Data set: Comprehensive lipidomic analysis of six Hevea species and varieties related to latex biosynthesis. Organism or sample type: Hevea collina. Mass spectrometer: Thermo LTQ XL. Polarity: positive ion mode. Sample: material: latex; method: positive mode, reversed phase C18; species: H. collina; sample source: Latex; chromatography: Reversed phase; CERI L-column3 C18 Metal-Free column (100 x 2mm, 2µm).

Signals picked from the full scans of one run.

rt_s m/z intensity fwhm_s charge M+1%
548 225.0 2.2e3 10 - -
550 492.3 7.1e3 13 - -
550 571.4 6.7e3 11 - -
550 258.1 6.4e3 8 - -
550 346.3 5.1e3 13 - -
550 671.3 4.7e3 8 - -
550 550.4 4.1e3 12 - -
554 717.3 5.0e3 11 - -
554 1031.5 3.8e3 32 1 73
555 791.4 3.4e3 42 - -
555 219.1 2.3e3 5 - -
557 249.1 2.3e3 22 - -
558 596.2 3.6e3 42 - -
560 762.3 4.7e3 32 1 40
560 621.2 3.0e3 39 - -
560 209.1 2.3e3 11 - -
562 341.1 4.9e3 9 - -
565 221.1 4.0e3 39 - -
569 503.1 6.9e3 159 - -
570 1146.6 3.2e3 5 - -
571 341.1 4.8e3 6 - -
571 519.2 2.4e3 23 - -
572 349.2 2.9e3 14 - -
574 533.4 3.4e3 41 - -
575 763.4 2.0e3 11 - -
578 639.2 6.4e3 60 - -
578 341.1 5.3e3 13 - -
583 209.1 2.9e3 15 - -
585 431.2 3.4e3 75 - -
586 439.3 5.1e3 11 - -
586 746.5 2.2e3 27 - -
588 341.1 5.6e3 9 - -
593 1129.9 5.7e3 272 - -
593 223.1 5.4e3 29 - -
593 281.1 4.6e3 22 - -
593 283.3 3.7e3 18 - -
595 993.4 4.4e3 14 - -
595 497.2 4.3e3 80 - -
595 349.2 2.6e3 18 - -
596 1146.6 2.1e3 11 - -
600 1039.5 6.2e3 25 - -
600 331.2 3.4e3 35 - -
600 221.1 2.9e3 8 - -
602 1015.4 3.9e3 39 - -
602 621.1 3.3e3 37 - -
602 225.0 3.1e3 62 - -
605 594.6 3.4e3 21 - -
605 1012.5 6.4e3 43 - -
605 596.2 3.2e3 38 - -
606 371.1 3.2e3 26 - -
608 219.2 3.0e3 11 - -
609 341.1 4.8e3 5 - -
610 1106.7 3.1e3 56 - -
610 579.2 2.1e3 6 - -
610 532.4 4.8e3 67 - -
611 1296.6 4.8e3 18 1 80
613 401.1 3.0e3 30 - -
613 1146.6 2.4e3 18 - -
616 219.2 3.3e3 28 - -
620 398.2 5.0e3 15 - -
620 281.1 4.5e3 19 - -
627 519.2 2.6e3 42 - -
628 341.1 6.5e3 18 - -
628 767.3 2.5e3 8 - -
629 209.0 2.6e3 43 - -
630 697.2 3.1e3 7 - -
632 791.4 2.3e3 11 - -
632 596.2 3.2e3 13 - -
635 356.1 3.0e3 10 - -
635 331.2 2.8e3 13 - -
635 760.6 2.6e3 9 - -
637 339.3 5.1e3 12 - -
637 311.3 3.1e3 36 - -
637 1146.6 2.8e3 16 - -
637 209.1 2.7e3 8 - -
637 249.2 1.5e3 10 - -
639 429.1 5.6e3 109 - -
639 341.1 5.0e3 9 - -
639 221.1 4.0e3 36 - -
640 281.1 2.8e3 19 - -
640 1181.1 2.0e3 12 - -
644 203.1 1.9e3 5 - -
645 1287.6 3.7e3 16 - -
645 225.0 3.5e3 27 - -
645 579.2 3.0e3 22 - -
646 341.1 5.3e3 11 - -
647 209.0 2.0e3 7 - -
649 401.1 3.1e3 17 - -
649 297.1 2.1e3 21 - -
651 1286.6 5.2e3 17 - -
656 299.1 5.5e3 120 - -
658 256.3 4.3e3 8 - -
658 1286.6 3.4e3 9 - -
658 1146.6 2.2e3 15 - -
659 621.2 2.6e3 14 - -
659 716.2 2.4e3 10 - -
659 595.2 6.3e3 70 - -
659 219.2 3.2e3 48 - -
659 579.2 2.4e3 17 - -
659 767.3 2.3e3 8 - -
